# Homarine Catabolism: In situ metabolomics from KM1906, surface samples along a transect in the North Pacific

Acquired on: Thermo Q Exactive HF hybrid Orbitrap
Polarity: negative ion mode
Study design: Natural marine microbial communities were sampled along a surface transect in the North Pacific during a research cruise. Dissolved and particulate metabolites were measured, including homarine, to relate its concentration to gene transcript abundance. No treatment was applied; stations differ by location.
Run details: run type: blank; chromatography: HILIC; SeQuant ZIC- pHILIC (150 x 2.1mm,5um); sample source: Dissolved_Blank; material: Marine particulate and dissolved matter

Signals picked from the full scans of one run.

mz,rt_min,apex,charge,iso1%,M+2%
283.264,4.98,5.4e5,-,-,-
61.978,4.98,4.3e5,-,-,-
62.984,4.99,8.7e5,-,-,-
61.987,5.02,2.1e8,1,0,-
255.233,5.04,9.0e5,-,-,-
61.001,5.04,3.8e5,-,-,-
62.013,5.06,1.2e6,-,-,-
61.017,5.06,9.9e5,-,-,-
212.235,5.06,3.6e5,-,-,-
63.991,5.07,1.8e6,-,-,-
76.969,5.07,1.2e6,-,-,-
146.965,5.10,2.2e6,-,-,-
61.961,5.19,4.5e5,-,-,-
96.976,5.21,5.0e5,-,-,-
211.912,5.21,3.3e5,-,-,-
62.012,5.21,3.2e5,-,-,-
61.017,5.23,7.4e5,1,8,-
235.953,5.27,7.6e5,-,-,-
61.001,5.30,3.4e5,-,-,-
106.040,5.32,1.9e6,-,-,-
107.035,5.32,4.1e5,-,-,-
132.056,5.32,3.3e5,-,-,-
91.029,5.32,3.0e5,-,-,-
96.976,5.33,4.9e5,-,-,-
180.094,5.36,3.6e5,-,-,-
76.969,5.42,1.3e6,-,-,-
95.979,5.42,7.2e5,-,-,-
179.087,5.44,2.4e6,-,-,-
61.016,5.45,3.8e5,-,-,-
106.040,5.48,1.1e6,1,5,-
61.017,5.48,3.6e5,-,-,-
96.976,5.55,5.0e5,-,-,-
61.987,5.62,4.0e6,-,-,-
91.021,5.64,3.5e5,-,-,-
61.017,5.68,3.7e5,-,-,-
139.058,5.68,3.2e5,-,-,-
200.002,5.71,3.7e5,-,-,-
106.040,5.76,1.9e6,-,-,-
107.035,5.76,3.6e5,-,-,-
132.056,5.76,3.2e5,-,-,-
96.976,5.83,4.8e5,-,-,-
95.979,5.85,8.0e5,-,-,-
106.040,5.96,1.6e6,-,-,-
107.035,5.96,4.2e5,-,-,-
61.987,6.03,3.0e6,-,-,-
106.040,6.11,2.8e6,-,-,-
109.040,6.11,5.1e5,-,-,-
132.056,6.11,4.8e5,-,-,-
89.023,6.11,4.7e5,-,-,-
145.051,6.11,3.0e5,-,-,-
95.979,6.14,7.7e5,-,-,-
106.040,6.24,4.7e6,1,6,-
83.024,6.24,8.6e5,-,-,-
107.035,6.24,8.4e5,-,-,-
109.040,6.24,6.6e5,-,-,-
91.029,6.24,5.3e5,-,-,-
132.056,6.24,5.3e5,-,-,-
145.051,6.24,4.1e5,-,-,-
82.040,6.24,3.8e5,-,-,-
65.013,6.24,3.7e5,-,-,-
92.024,6.24,3.5e5,-,-,-
120.056,6.24,3.0e5,-,-,-
61.987,6.32,3.3e6,-,-,-
61.017,6.32,5.2e5,-,-,-
237.124,6.32,4.2e5,1,19,-
210.059,6.32,3.7e5,-,-,-
211.912,6.32,3.1e5,-,-,-
214.080,6.47,5.2e5,1,11,-
61.987,6.49,3.3e6,-,-,-
83.024,6.55,8.2e5,-,-,-
109.040,6.55,6.3e5,-,-,-
107.035,6.55,5.9e5,-,-,-
91.029,6.55,3.7e5,-,-,-
132.056,6.55,3.0e5,-,-,-
76.969,6.58,1.5e6,-,-,-
96.976,6.60,5.6e5,-,-,-
61.987,6.61,3.1e6,-,-,-
61.987,6.72,3.2e6,-,-,-
200.002,6.74,1.4e7,1,7,5
221.984,6.75,3.2e5,-,-,-
61.001,6.78,3.8e5,-,-,-
373.968,6.80,6.9e5,-,-,-
61.017,6.92,5.9e5,-,-,-
96.976,6.95,5.5e5,-,-,-
106.040,7.00,2.3e6,-,-,-
61.001,7.00,3.5e5,-,-,-
91.029,7.00,3.4e5,-,-,-
83.024,7.02,7.6e5,-,-,-
107.035,7.02,6.2e5,-,-,-
109.040,7.02,5.7e5,-,-,-
61.017,7.02,5.1e5,-,-,-
96.976,7.05,5.6e5,-,-,-
310.902,7.08,4.0e5,-,-,-
106.040,7.17,2.3e6,-,-,-
83.024,7.17,6.5e5,-,-,-
109.040,7.17,5.0e5,-,-,-
107.035,7.26,3.6e5,-,-,-
96.976,7.29,6.3e5,-,-,-
61.017,7.29,4.2e5,-,-,-
61.987,7.32,4.7e6,-,-,-
106.040,7.38,1.6e6,-,-,-
172.991,7.46,3.4e6,-,-,-
116.071,7.46,3.8e5,-,-,-
95.979,7.47,9.4e5,-,-,-
178.072,7.52,5.4e5,1,8,-
96.976,7.55,6.4e5,-,-,-
107.035,7.58,4.8e5,-,-,-
132.056,7.58,3.5e5,-,-,-
61.017,7.66,4.7e5,-,-,-
61.001,7.70,4.0e5,-,-,-
91.021,7.72,3.3e5,-,-,-
95.979,7.73,9.8e5,-,-,-
96.976,7.75,6.6e5,-,-,-
61.017,7.78,5.7e5,-,-,-
116.928,7.78,4.0e5,-,-,-
61.987,7.86,2.9e6,-,-,-
116.928,8.05,4.2e5,-,-,-
96.976,8.07,6.2e5,-,-,-
75.008,8.07,4.8e5,-,-,-
83.024,8.08,6.6e5,-,-,-
145.051,8.11,3.7e5,-,-,-
109.040,8.13,8.1e5,-,-,-
107.035,8.13,8.1e5,-,-,-
91.029,8.13,5.2e5,-,-,-
65.013,8.13,3.4e5,-,-,-
76.969,8.15,1.7e6,-,-,-
96.976,8.15,6.5e5,-,-,-
78.918,8.22,2.7e6,-,-,-
254.882,8.22,9.9e5,-,-,-
252.884,8.22,9.4e5,-,-,-
140.918,8.22,3.9e5,-,-,-
330.862,8.24,3.6e5,-,-,-
80.916,8.25,3.3e6,-,-,-
61.987,8.25,2.9e6,-,-,-
142.916,8.25,4.0e5,-,-,-
332.860,8.25,3.7e5,-,-,-
106.040,8.33,3.5e6,-,-,-
61.017,8.48,7.1e5,-,-,-
107.035,8.49,9.4e5,-,-,-
132.056,8.49,6.7e5,-,-,-
145.051,8.49,4.4e5,-,-,-
118.040,8.49,4.0e5,-,-,-
131.035,8.49,3.5e5,-,-,-
130.040,8.49,3.4e5,-,-,-
120.056,8.49,3.4e5,-,-,-
105.045,8.49,3.1e5,-,-,-
61.987,8.51,3.1e6,-,-,-
153.039,8.54,3.6e5,-,-,-
96.976,8.57,6.7e5,-,-,-
228.033,8.60,1.4e6,1,11,5
95.979,8.67,1.0e6,-,-,-
96.976,8.78,7.3e5,-,-,-
210.059,8.86,3.1e5,-,-,-
137.986,8.89,3.0e6,-,-,-
61.018,8.92,3.3e5,-,-,-
61.987,8.97,3.0e6,-,-,-
106.040,8.98,2.3e6,-,-,-
107.035,8.98,6.5e5,-,-,-
132.056,8.98,6.1e5,-,-,-
83.024,9.05,9.9e5,-,-,-
95.979,9.08,1.0e6,-,-,-
96.976,9.08,6.3e5,-,-,-
96.976,9.16,7.7e5,-,-,-
286.912,9.16,3.5e5,-,-,-
106.040,9.17,4.9e6,1,5,-
107.035,9.17,1.2e6,-,-,-
109.040,9.17,9.1e5,-,-,-
132.056,9.17,8.5e5,-,-,-
208.934,9.17,7.3e5,-,-,-
145.051,9.17,6.2e5,-,-,-
91.029,9.17,6.0e5,-,-,-
120.056,9.17,4.2e5,-,-,-
130.040,9.17,3.8e5,-,-,-
148.051,9.17,3.3e5,-,-,-
105.045,9.17,3.2e5,-,-,-
157.051,9.17,3.1e5,-,-,-
131.035,9.17,3.1e5,-,-,-
210.932,9.20,3.3e5,-,-,-
96.976,9.25,6.5e5,-,-,-
83.024,9.38,6.9e5,-,-,-
154.947,9.55,3.2e6,-,-,-
96.976,9.58,7.3e5,-,-,-
65.013,9.61,5.4e5,-,-,-
106.040,9.64,4.9e6,1,5,-
107.035,9.64,1.2e6,-,-,-
83.024,9.64,1.2e6,-,-,-
109.040,9.64,1.1e6,-,-,-
145.051,9.64,7.6e5,-,-,-
91.029,9.64,7.0e5,-,-,-
132.056,9.64,6.0e5,-,-,-
92.024,9.64,5.2e5,-,-,-
82.040,9.64,4.4e5,-,-,-
68.013,9.64,4.4e5,-,-,-
136.051,9.64,3.6e5,-,-,-
163.062,9.64,3.5e5,-,-,-
131.035,9.64,3.4e5,-,-,-
105.045,9.64,3.3e5,-,-,-
81.045,9.64,3.2e5,-,-,-
96.976,9.66,7.4e5,-,-,-
80.964,9.67,8.2e5,-,-,-
91.021,9.67,3.4e5,-,-,-
167.057,9.77,4.1e5,-,-,-
176.993,9.83,2.5e6,2,13,-
61.017,9.87,6.6e5,-,-,-
211.912,9.87,3.4e5,-,-,-
61.018,9.91,4.3e5,-,-,-
61.001,9.91,3.1e5,-,-,-
107.035,9.92,6.1e5,-,-,-
145.051,9.92,3.5e5,-,-,-
96.976,9.97,7.5e5,-,-,-
61.987,10.02,3.1e6,-,-,-
230.013,10.03,2.6e6,1,11,-
106.040,10.03,2.4e6,-,-,-
107.035,10.03,6.3e5,-,-,-
132.056,10.03,4.7e5,-,-,-
129.018,10.05,6.4e5,1,7,-
61.017,10.05,3.2e5,-,-,-
96.976,10.10,7.2e5,-,-,-
194.906,10.10,4.3e5,-,-,-
95.979,10.13,1.1e6,-,-,-
115.003,10.13,8.7e5,-,-,-
95.975,10.25,4.9e5,-,-,-
115.003,10.27,1.0e6,-,-,-
154.947,10.33,3.0e6,-,-,-
91.021,10.33,3.2e5,-,-,-
95.979,10.37,1.2e6,-,-,-
106.040,10.41,2.2e6,-,-,-
96.976,10.45,8.5e5,-,-,-
83.024,10.48,6.0e5,-,-,-
61.987,10.51,2.8e6,-,-,-
221.023,10.51,3.8e5,-,-,-
128.031,10.60,1.2e6,-,-,-
76.969,10.70,2.0e6,-,-,-
128.032,10.76,2.5e6,1,4,5
96.976,10.78,7.7e5,-,-,-
61.017,10.78,5.5e5,-,-,-
211.912,10.78,3.2e5,-,-,-
61.987,10.79,2.8e6,-,-,-
61.017,10.81,4.2e5,-,-,-
155.058,10.88,5.6e5,-,-,-
83.024,10.93,4.5e5,-,-,-
106.040,10.95,3.0e6,1,6,-
109.040,10.95,7.9e5,-,-,-
107.035,10.95,7.7e5,-,-,-
132.056,10.95,4.7e5,-,-,-
91.029,10.95,4.5e5,-,-,-
65.013,10.95,4.0e5,-,-,-
68.013,10.95,3.6e5,-,-,-
92.024,10.95,3.3e5,-,-,-
91.058,10.95,3.3e5,-,-,-
145.051,10.95,3.1e5,-,-,-
96.976,10.99,7.6e5,-,-,-
155.946,11.01,4.0e5,1,17,-
61.987,11.04,2.8e6,-,-,-
106.040,11.18,1.7e6,-,-,-
96.976,11.18,8.0e5,-,-,-
107.035,11.18,4.9e5,-,-,-
121.028,11.25,6.2e5,-,-,-
165.019,11.26,1.4e6,1,10,-
234.932,11.26,4.6e5,-,-,-
61.017,11.34,3.7e5,-,-,-
61.001,11.37,4.0e5,-,-,-
106.040,11.39,2.1e6,-,-,-
107.035,11.39,5.1e5,-,-,-
132.056,11.39,3.6e5,-,-,-
210.059,11.39,3.1e5,-,-,-
61.987,11.40,2.9e6,-,-,-
61.017,11.42,6.0e5,-,-,-
211.911,11.42,3.5e5,-,-,-
352.045,11.44,3.4e5,1,21,-
61.987,11.45,2.8e6,-,-,-
214.080,11.45,4.7e5,1,13,-
80.964,11.47,7.7e5,-,-,-
91.021,11.47,3.6e5,-,-,-
351.041,11.50,2.7e6,-,-,-
96.976,11.51,8.2e5,-,-,-
373.023,11.53,5.0e5,-,-,-
83.024,11.61,4.1e5,-,-,-
61.987,11.62,2.6e6,-,-,-
95.979,11.65,1.3e6,-,-,-
73.028,11.65,4.3e5,-,-,-
94.980,11.67,2.2e7,-,-,-
172.957,11.70,1.2e7,-,-,-
173.957,11.72,1.2e6,-,-,-
310.902,11.72,9.9e5,-,-,-
292.892,11.72,6.0e5,-,-,-
65.013,11.72,3.2e5,-,-,-
232.925,11.73,2.1e6,-,-,-
76.969,11.73,2.0e6,-,-,-
109.040,11.76,5.6e5,-,-,-
83.024,11.76,5.3e5,-,-,-
61.001,11.76,3.2e5,-,-,-
106.040,11.78,2.3e6,1,6,-
107.035,11.78,7.2e5,-,-,-
132.056,11.78,4.3e5,-,-,-
91.029,11.78,3.7e5,-,-,-
145.051,11.78,3.2e5,-,-,-
154.947,11.84,3.8e6,-,-,-
61.987,11.84,2.8e6,-,-,-
107.035,11.86,8.0e5,-,-,-
233.924,11.86,3.3e5,-,-,-
92.024,11.86,3.1e5,-,-,-
156.954,11.86,3.0e5,-,-,-
174.954,11.87,8.7e5,-,-,-
132.056,11.90,4.9e5,-,-,-
194.939,11.92,1.1e6,-,-,-
156.943,11.92,3.5e5,-,-,-
96.976,11.93,7.8e5,-,-,-
61.987,12.00,2.5e6,-,-,-
229.018,12.01,6.2e5,1,14,-
134.972,12.06,4.0e5,-,-,-
87.044,12.12,3.7e5,-,-,-
96.976,12.14,6.6e5,-,-,-
61.987,12.20,2.5e6,-,-,-
96.976,12.22,7.0e5,-,-,-
100.985,12.25,4.3e5,-,-,-
65.013,12.30,3.7e5,-,-,-
96.976,12.31,6.0e5,-,-,-
96.976,12.39,5.9e5,-,-,-
106.040,12.44,2.8e6,-,-,-
375.132,12.44,9.5e5,-,-,-
83.024,12.44,9.0e5,-,-,-
61.017,12.44,8.5e5,1,7,-
109.040,12.44,7.9e5,-,-,-
107.035,12.44,7.3e5,-,-,-
80.964,12.44,7.0e5,-,-,-
211.912,12.44,3.8e5,-,-,-
92.024,12.44,3.6e5,-,-,-
212.235,12.44,3.1e5,-,-,-
65.013,12.44,3.0e5,-,-,-
353.150,12.45,5.8e6,-,-,-
61.018,12.45,5.0e5,-,-,-
416.145,12.48,4.0e5,-,-,-
352.146,12.50,8.0e5,-,-,-
121.043,12.53,5.9e6,1,5,1
77.053,12.53,3.6e5,-,-,-
171.015,12.62,1.5e6,1,4,-
132.056,12.67,6.3e5,-,-,-
87.044,12.73,4.6e5,-,-,-
61.987,12.75,2.3e6,-,-,-
73.028,12.75,4.3e5,-,-,-
106.040,12.80,2.1e6,-,-,-
145.051,12.80,3.4e5,-,-,-
115.075,12.81,4.4e5,-,-,-
61.001,12.83,3.6e5,-,-,-
162.959,12.84,5.8e5,-,-,-
228.932,12.94,3.8e5,-,-,-
61.987,12.95,2.0e6,-,-,-
61.017,12.98,6.5e5,-,-,-
61.987,13.03,2.0e6,-,-,-
188.939,13.06,3.8e5,-,-,-
61.987,13.08,2.1e6,-,-,-
165.019,13.08,6.5e5,1,11,-
83.024,13.09,6.6e5,-,-,-
76.969,13.11,1.1e6,-,-,-
61.987,13.17,2.2e6,-,-,-
107.035,13.17,9.0e5,-,-,-
132.056,13.17,5.8e5,-,-,-
76.969,13.25,1.2e6,-,-,-
61.987,13.31,1.9e6,-,-,-
106.040,13.38,3.4e6,1,5,-
83.024,13.38,7.2e5,-,-,-
132.056,13.38,5.7e5,-,-,-
148.051,13.38,3.5e5,-,-,-
65.013,13.38,3.4e5,-,-,-
92.024,13.38,3.3e5,-,-,-
107.035,13.39,9.2e5,-,-,-
145.051,13.39,5.0e5,-,-,-
91.029,13.39,4.6e5,-,-,-
61.987,13.41,1.9e6,-,-,-
68.013,13.41,3.1e5,-,-,-
131.035,13.41,3.1e5,-,-,-
76.969,13.42,1.1e6,-,-,-
61.987,13.49,2.0e6,-,-,-
61.017,13.49,6.0e5,-,-,-
90.970,13.54,4.4e5,-,-,-
61.017,13.60,6.1e5,-,-,-
61.017,13.61,4.1e5,-,-,-
211.912,13.61,3.1e5,-,-,-
96.976,13.63,4.7e5,-,-,-
61.987,13.74,1.9e6,-,-,-
61.001,13.80,3.9e5,-,-,-
106.040,13.84,3.2e6,-,-,-
107.035,13.84,8.6e5,-,-,-
109.040,13.84,7.7e5,-,-,-
132.056,13.84,7.2e5,-,-,-
91.029,13.84,5.4e5,-,-,-
222.968,13.84,5.4e5,-,-,-
452.930,13.85,3.6e5,-,-,-
200.986,13.87,1.8e7,-,-,-
262.961,13.87,3.3e5,-,-,-
99.988,13.88,8.5e5,-,-,-
202.982,13.90,8.1e5,1,9,-
61.987,13.92,1.8e6,-,-,-
201.989,13.92,1.3e6,-,-,-
374.952,13.92,8.2e5,-,-,-
93.033,13.95,3.7e5,-,-,-
214.080,13.98,4.8e5,-,-,-
76.969,13.99,9.3e5,-,-,-
61.987,14.02,1.9e6,-,-,-
